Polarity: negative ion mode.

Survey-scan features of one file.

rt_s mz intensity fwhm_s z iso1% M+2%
20 147.890 4.1e0 7 - - -
22 103.923 7.1e0 5 - - -
22 229.018 5.1e0 6 - - -
22 152.893 3.4e0 3 - - -
23 171.871 3.0e0 4 - - -
23 620.005 2.0e0 6 - - -
25 190.924 2.2e1 8 - - -
26 162.891 6.2e0 6 - - -
26 151.921 4.1e0 4 - - -
27 134.986 1.5e1 5 - - -
27 644.612 2.0e0 4 - - -
28 150.913 6.1e0 3 - - -
29 158.890 7.1e0 5 - - -
29 161.887 5.1e0 4 - - -
29 352.844 1.1e1 5 - - -
29 164.888 5.1e0 6 - - -
30 600.669 2.0e0 4 - - -
30 162.985 1.7e1 7 - - -
31 145.927 9.1e0 2 - - -
31 115.919 6.1e0 4 - - -
31 176.844 4.1e0 4 - - -
31 178.833 4.1e0 7 - - -
32 162.978 1.4e1 5 - - -
32 102.948 2.5e1 16 - - -
32 180.903 7.1e0 4 - - -
32 469.799 4.1e0 7 - - -
34 103.917 9.1e0 5 - - -
35 129.939 3.0e0 3 - - -
36 229.022 7.1e0 7 - - -
36 160.895 6.1e0 4 - - -
37 234.907 3.3e0 3 - - -
37 150.917 3.0e0 5 - - -
37 316.878 2.0e0 4 - - -
38 116.927 1.6e1 4 - - -
38 150.907 5.1e0 6 - - -
38 152.896 5.1e0 3 - - -
39 132.874 3.0e0 4 - - -
39 197.877 2.0e0 5 - - -
39 134.983 1.6e1 4 - - -
39 145.930 5.2e0 5 - - -
40 101.932 2.6e0 4 - - -
41 183.010 1.4e1 6 - - -
43 842.843 3.0e1 3 - - -
43 1123.688 1.5e1 3 - - -
43 422.865 1.1e1 2 - - -
44 960.804 3.1e1 3 - - -
44 777.792 2.8e1 2 - - -
44 788.798 1.5e1 3 - - -
44 198.957 1.1e1 3 - - -
51 380.967 2.8e1 4 - - -
52 153.995 2.5e1 4 - - -
52 124.982 2.5e1 4 - - -
53 874.836 2.7e1 3 - - -
54 339.071 2.9e1 2 - - -
54 506.734 2.1e1 3 - - -
55 165.905 1.5e1 3 - - -
55 122.894 8.1e0 2 - - -
56 463.028 3.3e1 3 - - -
56 946.102 2.2e1 5 - - -
57 129.016 3.3e1 4 - - -
57 559.945 2.8e1 2 - - -
57 607.087 3.4e1 4 - - -
57 586.904 2.7e1 4 - - -
58 620.008 2.8e1 4 - - -
59 745.835 2.4e1 3 - - -
59 651.044 2.0e1 4 - - -
59 609.908 2.8e1 3 - - -
59 684.969 1.2e1 5 - - -
60 384.779 2.7e1 2 - - -
60 627.926 2.1e1 4 - - -
60 678.926 2.0e1 3 - - -
60 613.951 1.7e1 7 - - -
61 346.817 2.2e1 3 - - -
61 614.944 1.9e1 3 - - -
61 186.852 1.1e1 4 - - -
61 504.733 2.8e1 4 - - -
61 234.877 2.4e1 5 - - -
61 117.017 8.1e0 3 - - -
62 884.793 9.1e0 4 - - -
62 643.173 1.4e1 4 - - -
63 440.078 2.5e1 4 - - -
63 618.947 1.8e1 4 - - -
63 650.885 9.1e0 4 - - -
63 168.889 2.0e1 3 - - -
63 112.988 1.8e1 5 - - -
64 343.110 9.1e0 4 - - -
64 457.782 6.1e0 6 - - -
64 145.012 1.3e1 5 - - -
64 230.844 1.1e1 4 - - -
64 119.031 5.1e0 4 - - -
65 567.031 2.1e1 6 - - -
65 152.900 1.9e1 4 - - -
65 112.984 1.8e1 4 - - -
65 399.938 1.5e1 6 - - -
66 162.890 6.1e0 4 - - -
66 134.865 1.1e1 6 - - -
66 103.919 9.1e0 6 - - -
66 333.062 7.1e0 3 - - -
67 359.941 1.8e1 5 - - -
67 103.924 8.2e0 6 - - -
67 151.886 5.6e0 5 - - -
67 534.832 5.1e0 6 - - -
67 173.006 2.8e1 6 - - -
67 286.805 2.1e1 3 - - -
68 323.891 3.1e1 3 - - -
68 168.892 1.2e1 5 - - -
68 384.783 9.1e0 4 - - -
69 503.163 2.8e1 6 - - -
69 129.016 9.1e0 3 - - -
69 196.893 5.1e0 4 - - -
70 183.014 1.5e1 8 - - -
70 426.022 9.7e0 3 - - -
71 439.044 2.6e1 3 - - -
71 346.034 2.1e1 3 - - -
71 604.024 1.8e1 6 - - -
71 754.903 5.1e0 3 - - -
72 571.960 3.0e1 2 - - -
72 453.952 6.1e0 4 - - -
72 728.825 5.1e0 4 - - -
72 441.997 2.7e1 5 - - -
72 210.083 1.9e1 7 - - -
72 479.952 1.8e1 6 - - -
72 428.015 1.0e1 5 - - -
72 145.066 6.1e0 4 - - -
72 102.951 5.1e0 3 - - -
73 567.048 1.0e1 3 - - -
73 143.043 2.7e1 9 - - -
73 112.987 2.0e1 6 - - -
73 183.012 1.6e1 4 - - -
73 667.074 1.1e1 3 - - -
73 781.050 8.1e0 4 - - -
73 156.898 7.1e0 6 - - -
73 362.982 6.1e0 3 - - -
73 236.884 5.1e0 4 - - -
74 666.060 2.5e1 8 - - -
74 361.989 1.6e1 5 - - -
74 404.041 1.4e1 4 - - -
74 618.963 1.0e1 2 - - -
74 443.990 6.1e0 5 - - -
74 102.951 5.1e0 3 - - -
74 616.939 4.6e0 6 - - -
74 128.032 2.5e1 4 - - -
74 593.887 1.1e1 5 - - -
75 143.047 1.8e1 4 - - -
75 314.990 1.2e1 3 - - -
75 325.903 1.1e1 5 - - -
75 637.127 6.1e0 5 - - -
75 186.861 6.1e0 7 - - -
76 247.853 1.4e1 3 - - -
76 159.896 6.1e0 7 - - -
77 135.057 6.1e0 5 - - -
77 115.000 1.2e1 2 - - -
77 116.930 1.0e1 4 - - -
78 152.894 2.6e1 6 - - -
78 314.993 1.0e1 5 - - -
79 605.185 3.1e1 2 - - -
79 112.985 9.5e0 6 - - -
80 667.070 1.9e1 5 - - -
80 495.923 1.2e1 4 - - -
80 145.060 9.4e0 9 - - -
80 146.050 5.7e0 5 - - -
80 133.017 5.1e0 4 - - -
80 441.982 1.6e1 5 - - -
80 651.094 1.0e1 3 - - -
80 698.077 5.1e0 5 - - -
81 439.029 2.1e1 4 - - -
81 354.051 1.6e1 3 - - -
81 152.901 1.5e1 6 - - -
81 273.087 1.4e1 4 - - -
81 230.953 1.3e1 3 - - -
81 230.852 5.1e0 3 - - -
81 391.046 3.1e1 3 - - -
81 143.041 3.1e1 4 - - -
81 179.048 2.5e1 6 - - -
81 440.050 1.1e1 6 - - -
81 532.871 4.1e0 5 - - -
82 286.812 6.1e0 3 - - -
83 439.021 2.4e1 6 - - -
83 145.932 6.1e0 6 - - -
83 144.959 4.1e0 6 - - -
83 341.104 2.4e1 6 - - -
83 323.920 3.0e0 5 - - -
84 156.892 6.1e0 4 - - -
85 494.896 1.1e1 6 - - -
85 197.058 1.0e1 6 - - -
85 769.019 4.1e0 4 - - -
85 230.951 2.8e1 7 - - -
85 456.953 2.6e1 13 - - -
85 357.998 1.1e1 2 - - -
85 691.030 1.1e1 4 - - -
86 183.012 1.9e1 8 - - -
86 153.068 1.6e1 3 - - -
86 719.991 1.1e1 6 - - -
86 494.917 1.1e1 6 - - -
86 1011.099 9.1e0 3 - - -
86 760.918 4.1e0 5 - - -
86 751.041 4.1e0 5 - - -
86 842.943 5.1e0 3 - - -
86 688.026 5.1e0 5 - - -
86 834.973 4.1e0 5 - - -
